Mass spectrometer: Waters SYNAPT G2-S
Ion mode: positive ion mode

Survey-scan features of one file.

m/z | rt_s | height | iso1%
101.008 | 655 | 3.2e2 | -
279.092 | 655 | 3.7e2 | -
194.117 | 656 | 3.6e2 | -
198.939 | 656 | 3.3e2 | -
171.148 | 657 | 3.4e2 | -
214.917 | 657 | 3.5e2 | -
194.117 | 660 | 3.6e2 | -
217.104 | 660 | 3.4e2 | -
235.170 | 660 | 4.4e2 | 23
243.180 | 660 | 3.5e2 | -
171.149 | 661 | 3.6e2 | -
198.940 | 662 | 3.1e2 | -
217.104 | 664 | 3.5e2 | -
279.091 | 665 | 3.8e2 | -
235.171 | 666 | 3.6e2 | -
171.149 | 666 | 3.7e2 | -
149.023 | 667 | 5.6e2 | -
149.024 | 668 | 7.2e2 | -
171.148 | 669 | 4.3e2 | -
279.092 | 669 | 3.9e2 | -
235.168 | 670 | 3.6e2 | 26
198.939 | 670 | 3.4e2 | -
149.024 | 671 | 6.6e2 | -
217.103 | 672 | 3.8e2 | -
235.170 | 672 | 3.4e2 | -
313.186 | 673 | 3.2e2 | -
171.150 | 673 | 4.1e2 | -
235.170 | 674 | 4.6e2 | -
485.355 | 677 | 4.0e2 | -
194.118 | 677 | 3.3e2 | -
235.168 | 678 | 3.7e2 | -
217.103 | 679 | 3.8e2 | -
149.023 | 680 | 6.1e2 | -
243.184 | 680 | 5.1e2 | -
235.171 | 682 | 3.6e2 | -
198.940 | 684 | 3.6e2 | -
84.960 | 685 | 7.2e2 | -
235.169 | 685 | 4.1e2 | -
194.118 | 686 | 3.3e2 | -
217.105 | 686 | 3.2e2 | -
235.167 | 687 | 4.0e2 | -
279.094 | 688 | 3.8e2 | -
171.148 | 688 | 4.5e2 | -
279.094 | 690 | 3.1e2 | -
149.023 | 692 | 7.0e2 | -
279.092 | 692 | 3.3e2 | -
235.169 | 693 | 4.7e2 | -
101.009 | 694 | 3.7e2 | -
171.149 | 694 | 4.7e2 | -
198.939 | 695 | 3.4e2 | -
194.117 | 698 | 3.1e2 | -
279.094 | 700 | 3.9e2 | -
149.026 | 701 | 4.6e2 | -
235.169 | 703 | 4.1e2 | -
171.150 | 704 | 4.6e2 | -
279.092 | 705 | 3.8e2 | -
357.210 | 706 | 3.5e2 | -
198.940 | 706 | 4.6e2 | -
235.169 | 708 | 3.5e2 | -
110.009 | 709 | 3.4e2 | -
163.039 | 710 | 6.6e2 | -
357.211 | 710 | 4.5e2 | -
194.117 | 710 | 3.8e2 | -
279.091 | 710 | 3.7e2 | -
84.960 | 713 | 7.9e2 | -
163.040 | 713 | 6.7e2 | -
198.940 | 714 | 3.4e2 | -
279.093 | 717 | 3.6e2 | -
171.151 | 717 | 3.6e2 | -
317.218 | 717 | 3.6e2 | -
235.167 | 719 | 4.1e2 | -
68.982 | 719 | 3.1e2 | -
163.039 | 719 | 7.6e2 | -
235.170 | 719 | 3.7e2 | -
279.095 | 723 | 3.5e2 | -
171.149 | 724 | 4.5e2 | -
214.918 | 724 | 3.7e2 | -
194.119 | 725 | 4.4e2 | 24
235.169 | 725 | 3.2e2 | -
279.094 | 725 | 4.0e2 | -
357.208 | 725 | 3.5e2 | 27
279.091 | 726 | 4.1e2 | -
123.055 | 727 | 3.2e2 | -
217.104 | 727 | 3.1e2 | -
235.167 | 729 | 3.5e2 | -
163.039 | 730 | 7.9e2 | -
357.211 | 730 | 4.2e2 | -
235.171 | 730 | 3.5e2 | -
279.091 | 731 | 4.6e2 | -
214.917 | 731 | 3.4e2 | -
198.940 | 731 | 4.9e2 | -
313.185 | 731 | 3.6e2 | -
101.009 | 734 | 3.1e2 | -
182.962 | 735 | 4.0e2 | -
235.169 | 736 | 4.2e2 | -
110.008 | 736 | 3.3e2 | -
171.149 | 738 | 3.6e2 | -
217.105 | 739 | 3.2e2 | -
235.167 | 741 | 4.0e2 | -
68.982 | 741 | 4.3e2 | -
357.209 | 743 | 4.4e2 | -
235.167 | 743 | 3.4e2 | -
279.092 | 743 | 4.7e2 | -
163.039 | 744 | 5.9e2 | -
149.024 | 744 | 5.8e2 | -
357.212 | 744 | 4.6e2 | -
235.172 | 745 | 3.4e2 | -
194.117 | 747 | 3.2e2 | -
235.169 | 748 | 4.0e2 | -
101.009 | 750 | 3.5e2 | -
163.040 | 751 | 7.1e2 | -
279.089 | 752 | 3.4e2 | -
110.009 | 752 | 3.3e2 | -
379.191 | 753 | 3.5e2 | -
149.023 | 754 | 8.0e2 | -
235.170 | 756 | 4.8e2 | -
182.962 | 757 | 3.1e2 | -
171.149 | 757 | 4.9e2 | -
101.009 | 760 | 3.5e2 | -
279.093 | 760 | 4.8e2 | -
217.106 | 760 | 4.0e2 | -
235.171 | 760 | 4.0e2 | -
84.960 | 761 | 8.0e2 | -
101.008 | 761 | 4.3e2 | -
235.167 | 762 | 3.4e2 | -
194.118 | 763 | 3.6e2 | -
357.211 | 765 | 6.6e2 | -
357.215 | 765 | 3.5e2 | -
279.091 | 767 | 3.6e2 | -
357.206 | 770 | 3.5e2 | -
279.093 | 770 | 4.7e2 | -
357.214 | 773 | 4.8e2 | -
194.119 | 773 | 3.2e2 | -
198.940 | 773 | 3.3e2 | -
379.191 | 774 | 4.3e2 | -
235.172 | 778 | 3.5e2 | -
379.194 | 778 | 4.0e2 | -
123.056 | 779 | 3.4e2 | -
279.092 | 780 | 4.7e2 | -
235.168 | 780 | 3.3e2 | -
357.206 | 782 | 4.2e2 | -
279.093 | 784 | 5.9e2 | -
379.191 | 784 | 4.1e2 | -
217.105 | 784 | 3.2e2 | -
198.940 | 784 | 4.6e2 | -
149.023 | 785 | 6.1e2 | -
194.118 | 785 | 3.4e2 | -
169.133 | 785 | 3.7e2 | -
182.962 | 785 | 3.1e2 | -
171.149 | 788 | 5.0e2 | -
235.170 | 788 | 3.9e2 | -
101.008 | 789 | 3.4e2 | -
327.200 | 789 | 4.6e2 | -
194.115 | 792 | 5.0e2 | -
198.939 | 793 | 3.8e2 | -
279.092 | 793 | 4.2e2 | -
169.132 | 793 | 3.5e2 | -
235.169 | 795 | 4.2e2 | -
357.210 | 798 | 8.7e2 | -
110.008 | 798 | 3.3e2 | -
198.939 | 798 | 3.5e2 | -
379.192 | 798 | 5.1e2 | -
169.133 | 798 | 3.5e2 | -
84.960 | 799 | 8.2e2 | -
149.023 | 801 | 5.9e2 | -
169.134 | 802 | 3.6e2 | -
194.117 | 803 | 3.4e2 | -
379.192 | 803 | 4.3e2 | -
214.917 | 803 | 3.6e2 | -
163.039 | 804 | 8.0e2 | -
235.169 | 805 | 6.3e2 | -
169.134 | 805 | 5.5e2 | -
194.119 | 805 | 3.5e2 | -
214.916 | 805 | 3.5e2 | -
198.939 | 806 | 4.0e2 | -
110.009 | 810 | 4.5e2 | -
84.960 | 811 | 9.0e2 | -
194.118 | 811 | 3.3e2 | -
171.149 | 812 | 5.8e2 | -
101.009 | 812 | 3.7e2 | -
379.194 | 813 | 4.0e2 | -
171.150 | 814 | 3.4e2 | -
110.008 | 816 | 3.2e2 | -
357.212 | 816 | 6.4e2 | 23
171.148 | 817 | 4.5e2 | -
169.131 | 817 | 3.6e2 | -
327.199 | 817 | 3.7e2 | -
279.092 | 818 | 4.6e2 | -
235.169 | 818 | 4.2e2 | -
214.917 | 819 | 3.2e2 | -
194.118 | 819 | 3.8e2 | -
217.101 | 822 | 3.1e2 | -
169.133 | 822 | 4.3e2 | -
163.039 | 822 | 8.0e2 | -
250.190 | 822 | 6.5e2 | -
379.193 | 823 | 4.6e2 | -
279.088 | 823 | 3.4e2 | -
279.096 | 825 | 3.6e2 | -
279.092 | 826 | 3.4e2 | -
327.199 | 826 | 3.9e2 | -
